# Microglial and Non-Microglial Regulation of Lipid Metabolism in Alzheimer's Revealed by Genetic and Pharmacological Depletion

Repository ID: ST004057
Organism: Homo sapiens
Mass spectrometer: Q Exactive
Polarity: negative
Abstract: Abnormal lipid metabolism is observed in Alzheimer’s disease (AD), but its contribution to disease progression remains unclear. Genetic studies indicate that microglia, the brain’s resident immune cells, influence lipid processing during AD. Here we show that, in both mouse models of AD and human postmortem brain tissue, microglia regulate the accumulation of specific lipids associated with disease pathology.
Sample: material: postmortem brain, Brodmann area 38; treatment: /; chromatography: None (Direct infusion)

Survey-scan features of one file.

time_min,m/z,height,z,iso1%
3.14,571.285,2.5e4,-,-
3.14,565.534,2.3e4,-,-
3.15,760.480,5.5e4,-,-
3.16,679.354,4.2e4,-,-
3.16,882.504,3.8e4,-,-
3.16,616.357,2.4e4,-,-
3.17,816.509,2.8e4,-,-
3.17,805.551,3.2e4,-,-
3.18,581.366,4.2e4,-,-
3.18,783.494,2.6e4,-,-
3.18,990.916,2.4e4,-,-
3.19,740.506,3.0e4,-,-
3.21,780.524,4.4e4,-,-
3.21,807.566,3.0e4,-,-
3.22,752.004,5.3e4,-,-
3.22,716.323,3.0e4,-,-
3.22,728.505,2.8e4,-,-
3.22,844.599,2.7e4,-,-
3.23,700.980,2.8e4,-,-
3.23,575.164,2.5e4,-,-
3.24,776.552,6.5e4,-,-
3.24,795.437,3.6e4,-,-
3.24,880.506,3.1e4,-,-
3.24,770.946,2.9e4,-,-
3.24,620.860,2.2e4,-,-
3.24,708.940,5.2e4,-,-
3.25,702.509,4.7e4,-,-
3.25,888.474,3.9e4,-,-
3.25,688.387,3.7e4,-,-
3.25,900.616,3.4e4,-,-
3.26,803.338,5.8e4,-,-
3.26,560.330,5.3e4,-,-
3.26,562.259,4.6e4,-,-
3.26,770.499,3.5e4,-,-
3.26,772.390,3.3e4,-,-
3.28,738.953,6.8e4,-,-
3.28,643.441,6.8e4,-,-
3.28,761.988,6.7e4,1,62
3.28,960.927,6.7e4,-,-
3.28,743.435,6.7e4,-,-
